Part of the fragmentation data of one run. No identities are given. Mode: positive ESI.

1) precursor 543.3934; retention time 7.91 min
543.3928 68; 541.4099 34; 540.8696 22; 540.3614 24; 506.3436 27
505.3495 57; 503.3296 26; 487.3331 66; 448.3040 47; 447.3012 64
429.2863 25; 389.2610 49; 371.2457 77; 337.1037 29; 331.2181 36
256.1653 22; 255.1552 26; 233.1762 28; 233.0776 22; 175.1354 68
117.0932 100; 99.0805 32

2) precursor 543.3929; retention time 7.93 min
543.3908 16; 541.3768 37; 540.3748 14; 505.3517 65; 487.3321 25
447.3022 80; 429.2989 18; 389.2601 100; 371.2523 18; 331.2161 28
314.2087 13; 313.2076 50; 273.1757 12; 255.1602 39; 233.1828 33
175.1354 41; 157.1069 20; 133.0886 16; 117.0937 82; 115.0779 18
99.0806 17; 81.0316 23

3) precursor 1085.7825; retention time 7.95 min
1085.7806 100; 1083.7474 1; 613.4247 1; 411.3627 1; 211.1337 1

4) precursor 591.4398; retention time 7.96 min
589.4435 13; 430.3836 1; 429.3823 4; 413.3796 5; 412.3751 33
411.3716 100; 393.3619 2; 157.1042 1; 81.0716 2

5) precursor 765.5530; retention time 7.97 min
765.5536 100; 763.5021 1; 762.5436 1; 337.1117 1

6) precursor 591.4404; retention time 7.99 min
589.4406 14; 429.3816 3; 413.3790 4; 412.3736 36; 411.3717 100
393.3602 2; 177.1680 1; 157.1030 2; 81.0717 2

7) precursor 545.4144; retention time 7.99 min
545.4158 100; 543.3688 2; 542.3934 1; 506.3514 1; 505.3470 2
448.3034 1; 447.2943 2; 432.2426 1; 389.2531 1; 337.1139 1
331.2127 1; 313.2030 2; 255.1663 1; 167.8051 1; 117.0928 4

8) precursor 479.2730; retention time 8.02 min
479.2722 100; 477.3368 6; 477.2481 5; 461.3265 3; 425.2121 6
424.2140 7; 423.2090 45; 367.1455 9; 308.1172 5; 252.0563 4

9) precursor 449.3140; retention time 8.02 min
449.3135 100; 447.3109 7; 362.2664 6; 180.9934 14; 162.9824 4
134.9884 6

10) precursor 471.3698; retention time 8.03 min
471.3748 100; 469.3575 4; 453.3421 5; 411.3357 18; 393.3311 6
390.1766 5; 389.1796 21; 369.3226 8; 368.3642 6; 363.1790 9
351.3085 4; 345.1899 4; 333.1102 12; 315.1057 12; 312.3091 4
311.2982 5; 307.1172 7; 259.0376 7; 251.0531 13; 179.0734 8
171.1179 4; 147.1165 4

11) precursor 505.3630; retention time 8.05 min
505.3624 100; 503.4054 6; 503.3470 8; 502.3891 19; 465.3517 3
87.0466 2

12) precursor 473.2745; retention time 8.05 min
473.2682 6; 471.3736 94; 471.3426 100; 414.3434 4; 413.3339 6
411.3363 7; 389.1781 18; 363.1802 14; 315.1006 8; 307.1165 16
251.0539 11; 185.0101 6; 161.1340 6; 159.1201 4; 133.1040 6
113.0243 6

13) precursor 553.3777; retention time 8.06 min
553.3753 100; 551.6492 4; 551.4022 7; 551.3320 4; 550.6420 7
550.3928 14; 516.3500 1; 515.3400 3

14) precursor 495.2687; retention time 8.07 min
495.2661 100; 493.3375 14; 492.3446 4; 441.2148 6; 440.2073 13
439.2007 31; 383.1407 13; 133.0859 4; 97.1044 3

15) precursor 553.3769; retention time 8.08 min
553.3761 100; 551.6431 5; 551.3948 6; 551.3536 4; 550.6409 9
550.3922 15; 550.3109 2; 515.3473 2

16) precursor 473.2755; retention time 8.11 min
473.2749 100; 471.3713 38; 471.3438 40; 417.2083 20; 399.1992 3
390.1821 4; 389.1771 12; 371.2053 6; 371.1725 3; 361.1481 9
343.1366 9; 333.1135 20; 316.1167 3; 315.1046 24; 287.0716 4
277.0509 6; 260.0398 4; 259.0381 21; 207.1025 6; 179.0709 22
159.0203 6; 89.0259 4

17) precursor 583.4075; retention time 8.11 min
583.4065 100; 581.3795 1; 581.3060 1; 580.3947 1; 479.2384 1

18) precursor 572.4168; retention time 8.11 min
570.4186 19; 569.8691 29; 569.4128 50; 569.3699 37; 563.3850 22
487.3500 13; 447.3056 21; 429.2823 19; 389.2739 13; 369.3665 48
368.3654 25; 337.1126 44; 331.2145 17; 312.3035 20; 261.1347 14
261.1071 20; 255.1608 14; 233.1804 16; 175.1359 42; 133.0880 16
123.1187 14; 117.0914 100

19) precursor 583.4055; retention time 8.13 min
583.4061 100; 581.3910 1; 581.3047 1

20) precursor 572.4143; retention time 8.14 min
570.4243 18; 569.4238 31; 563.3914 54; 505.3465 35; 487.3336 16
448.2999 20; 447.3054 56; 397.3560 16; 390.2593 14; 389.2590 67
369.3641 19; 368.3629 23; 337.1071 41; 331.2192 25; 313.1998 17
261.1143 31; 255.1665 13; 233.1777 21; 175.1380 39; 157.1055 12
117.0919 100; 59.0528 15

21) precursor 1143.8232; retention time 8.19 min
1143.8241 100; 1141.6661 1; 1141.5842 1; 1140.7268 1; 766.6437 1
631.4317 1; 181.1116 1

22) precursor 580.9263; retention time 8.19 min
579.3644 100

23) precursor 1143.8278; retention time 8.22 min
1143.8246 100; 1141.7517 2; 1141.5485 1; 601.3300 2; 141.0752 2
105.0712 2

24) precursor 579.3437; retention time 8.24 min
449.2036 7; 393.1394 5; 375.1276 5; 319.0644 15; 293.1214 3
291.0674 4; 281.0104 3; 275.0724 4; 264.0042 10; 263.0005 100
244.9893 22; 237.0571 10; 236.0080 3; 235.0049 29; 219.0096 10
216.9942 12; 199.0034 4; 188.9981 3; 180.9927 52; 162.9827 8
152.9982 4; 134.9863 3

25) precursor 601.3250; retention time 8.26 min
601.3246 100; 546.2628 5; 545.2617 16; 528.2537 5; 527.2497 20
501.2685 5; 500.2585 4; 499.2547 16; 472.1879 2; 471.1858 10
445.2051 2; 443.1907 6; 427.1955 2; 369.1153 2; 316.1069 7
315.1033 47; 260.0429 2; 259.0389 20; 213.0327 3; 179.0710 17
177.0315 2; 159.0209 3

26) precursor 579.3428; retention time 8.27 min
449.2025 6; 393.1371 5; 375.1291 4; 320.0679 3; 319.0642 15
293.1198 3; 291.0685 4; 264.0043 12; 263.0000 100; 244.9886 21
237.0563 9; 236.0085 3; 235.0050 32; 219.0090 9; 216.9938 12
199.0038 4; 191.0142 3; 180.9924 50; 162.9812 11; 152.9978 4
145.0071 3; 134.9862 3

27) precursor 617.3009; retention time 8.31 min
615.4520 9; 615.4065 6; 614.4451 20; 613.9310 10; 561.2559 16
558.0260 34; 540.0177 100; 505.1885 6; 487.1845 9; 477.9980 40
476.0035 27; 457.9887 7; 455.9985 20; 431.1151 16; 415.9822 13
413.9855 12; 393.9803 19; 353.9602 9; 351.9659 7; 331.9579 11
269.9412 8; 269.1418 8

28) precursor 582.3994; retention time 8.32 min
582.3970 100; 579.3397 1; 320.0660 1; 319.0671 2; 265.0063 1
264.0057 2; 262.9999 7; 244.9839 1; 235.0030 5; 189.1677 1
180.9927 6; 162.9836 1; 115.0756 1

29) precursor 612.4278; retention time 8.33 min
612.4268 100; 610.4166 2; 610.3628 1; 609.9186 2; 609.8560 1
609.4275 2; 609.3582 3; 608.9161 1; 561.2538 1; 317.1817 1
283.2716 1; 225.1734 1

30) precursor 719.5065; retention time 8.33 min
719.5098 100; 717.5281 30; 717.4898 22; 716.9777 14; 716.4726 18
715.9884 7; 437.7981 5

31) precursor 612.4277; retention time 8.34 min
612.4266 100; 610.4206 1; 610.3690 1; 609.9236 1; 609.8515 1
609.4166 2; 609.3552 1; 317.1793 1; 283.2667 1

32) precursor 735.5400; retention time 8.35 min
735.5414 100; 733.5579 5; 733.5137 7; 733.4688 4; 732.5146 5
732.4428 4; 365.1479 4; 338.1228 3

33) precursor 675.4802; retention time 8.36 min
675.4811 100; 673.9485 7; 673.4901 23; 672.9462 33; 672.5067 9
672.4475 51; 366.1476 6; 365.1436 26; 337.1121 7

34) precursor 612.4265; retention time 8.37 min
612.4266 100; 609.4194 1; 609.3497 1; 317.1814 1; 315.1047 1
283.2686 1; 269.1405 1

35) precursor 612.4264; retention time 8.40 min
612.4264 100; 610.3550 1; 609.3468 1; 315.1031 1; 265.1234 1

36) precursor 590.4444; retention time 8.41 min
588.4315 12; 587.9055 4; 587.4252 38; 587.3401 3; 413.3808 3
412.3754 30; 411.3705 100; 393.3612 4; 313.2129 2; 295.1954 2
257.1956 2; 233.1795 4; 175.1369 7; 157.1252 6; 145.1021 2
137.1081 3; 117.0922 9; 115.0766 5; 108.0866 9; 99.0817 4
87.0431 6; 81.0718 2

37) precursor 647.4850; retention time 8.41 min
647.4853 100; 645.4399 8; 644.9368 2; 644.4853 3; 644.4532 2
613.4267 4; 612.9273 8; 612.4263 4; 411.3705 4; 347.1944 3
342.1546 3; 338.1136 4; 337.1116 34; 333.2105 2; 310.1664 2
305.1678 3; 186.0032 3; 149.0585 2

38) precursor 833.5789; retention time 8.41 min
833.5771 100; 831.9950 7; 831.5593 8; 831.4789 12; 830.5458 3
451.3248 5; 365.1487 4; 184.0783 3

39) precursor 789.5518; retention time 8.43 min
789.5505 100; 787.9524 3; 787.5483 2; 787.4473 3; 786.5535 1
786.4725 2; 552.3272 1; 551.3293 2; 475.3224 2; 365.1437 2
337.1162 3; 184.0773 2

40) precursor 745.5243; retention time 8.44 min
745.5239 100; 743.9249 1; 743.5565 1; 743.4869 1; 743.4261 1

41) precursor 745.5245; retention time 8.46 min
745.5254 100; 743.9937 1; 743.9293 1; 743.4906 2; 743.4274 2
608.3706 1

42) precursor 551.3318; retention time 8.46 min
551.3297 100; 549.3855 2; 549.3184 5; 548.3540 1; 517.3328 2
496.2709 2; 495.2652 3; 493.2504 1; 478.2613 2; 477.2523 11
452.2783 3; 451.2737 6; 450.2570 2; 449.2615 12; 421.1912 1
384.2054 1

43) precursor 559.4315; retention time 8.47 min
559.4300 100; 557.4288 5; 556.4337 3; 261.1525 4

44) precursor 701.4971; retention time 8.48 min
701.4962 100; 699.8887 1; 699.4703 2; 699.4006 2; 525.3652 1
496.3393 1; 467.3173 3; 438.3016 1; 409.7842 1; 409.2731 2
401.2363 1; 389.2576 1; 380.7574 1; 380.2535 3; 371.2432 1
365.1380 1; 313.2073 1; 215.1508 1

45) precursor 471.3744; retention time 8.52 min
471.3732 100; 469.3703 9; 469.3458 9; 304.2009 5; 137.1347 6

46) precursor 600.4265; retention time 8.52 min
597.9092 7; 563.3829 8; 561.3683 6; 504.3260 8; 503.3292 10
485.3592 7; 447.2982 9; 445.2868 19; 443.2733 9; 427.2810 6
387.2428 36; 369.2317 8; 365.1397 9; 329.1996 10; 311.1899 13
231.1634 7; 173.1213 8; 156.0957 10; 117.0924 7; 115.0771 100
99.0819 7; 97.0669 6

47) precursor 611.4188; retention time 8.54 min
611.4182 100; 609.8522 2; 609.4278 2; 609.3489 4; 327.2313 2
317.1764 1; 309.2849 1; 121.1003 1

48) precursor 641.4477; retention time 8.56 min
641.4473 100; 639.4578 1; 337.1120 1; 325.2075 1

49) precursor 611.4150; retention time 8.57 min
611.4166 100; 609.9138 3; 609.8668 4; 609.4849 2; 609.4291 4
609.3539 13; 608.9031 3; 608.4045 6; 561.8681 2; 561.3701 4
525.3589 3; 411.3726 2; 393.3577 2; 317.1724 3; 283.2693 5

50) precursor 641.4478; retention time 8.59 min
641.4468 100; 641.3256 1

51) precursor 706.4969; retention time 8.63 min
706.4982 100; 704.5192 10; 704.4472 4; 703.5087 17; 650.3411 4
649.3361 6; 593.2715 4; 575.2742 3; 519.2015 3; 365.1399 14

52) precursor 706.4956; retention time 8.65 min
706.4976 100; 704.4872 6; 704.4305 4; 703.5104 13; 703.4515 3
649.3362 7; 575.2495 4; 519.1926 4; 509.2701 3; 365.1411 15

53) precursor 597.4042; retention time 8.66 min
597.4023 100; 595.4142 5; 574.9001 8; 574.4012 11; 261.1318 6

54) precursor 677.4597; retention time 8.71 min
677.4590 100; 675.5161 26; 675.4513 9; 675.3850 5; 642.4462 5
640.9323 5; 366.1391 12; 365.1424 40; 338.1178 8; 337.1136 44

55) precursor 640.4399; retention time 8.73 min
640.4390 100; 638.3975 1; 637.5217 1; 637.4251 1; 337.1140 1
325.2100 1; 311.2981 1; 283.2665 1; 133.0883 1; 115.0764 1

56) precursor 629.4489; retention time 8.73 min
627.4553 25; 561.3693 20; 527.2892 8; 503.3277 14; 485.3147 9
447.2967 13; 446.2830 9; 445.2837 17; 388.2473 8; 387.2450 34
369.2286 11; 329.1950 12; 315.0998 15; 311.1891 36; 259.0378 10
253.1444 10; 185.1174 11; 175.1339 8; 173.1188 12; 156.0964 9
115.0771 100; 97.0661 12

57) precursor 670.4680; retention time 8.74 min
670.4687 100; 668.7397 1; 668.5352 3; 668.4656 2; 668.4004 2
667.9514 1; 667.8987 2; 667.5297 6; 667.4657 2; 667.3984 2
640.9436 2; 512.4418 3; 365.1407 1; 311.3003 1

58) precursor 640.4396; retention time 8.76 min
640.4391 100; 638.9167 1; 638.4166 1; 638.3760 1; 637.9301 1
637.5081 1; 637.4047 1; 591.3979 1; 590.8889 1; 590.3895 1
326.2082 1; 325.2035 1; 311.2983 1; 283.2699 1

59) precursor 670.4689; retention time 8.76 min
670.4690 100; 668.5312 1; 668.4146 1; 667.9064 1; 667.6248 1
667.5264 2; 667.4726 1; 667.3956 1; 640.9534 1; 365.1447 1

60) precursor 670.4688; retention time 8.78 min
670.4694 100; 668.5329 1; 667.5252 1; 667.4062 1

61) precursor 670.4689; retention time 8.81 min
670.4693 100; 669.4627 1

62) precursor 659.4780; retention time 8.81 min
659.4783 18; 657.4948 21; 622.4365 15; 621.4299 59; 564.3905 18
563.3890 42; 506.3474 23; 505.3438 67; 448.3048 27; 447.3021 80
390.2645 16; 389.2594 64; 371.2480 31; 331.2155 33; 313.2029 30
233.1778 42; 186.1266 19; 175.1362 69; 157.1050 22; 117.0925 100
99.0820 16; 81.0330 15

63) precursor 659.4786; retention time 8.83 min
622.4362 19; 621.4352 54; 564.3892 19; 563.3911 54; 506.3479 25
505.3436 65; 448.3065 26; 447.3018 100; 429.2903 14; 390.2608 26
389.2605 84; 371.2496 25; 331.2150 47; 313.2054 33; 233.1793 27
186.1256 21; 175.1355 57; 157.1234 14; 157.1043 14; 117.0927 86
115.0767 19; 81.0319 15

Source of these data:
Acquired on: maXis
Run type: blank
Method: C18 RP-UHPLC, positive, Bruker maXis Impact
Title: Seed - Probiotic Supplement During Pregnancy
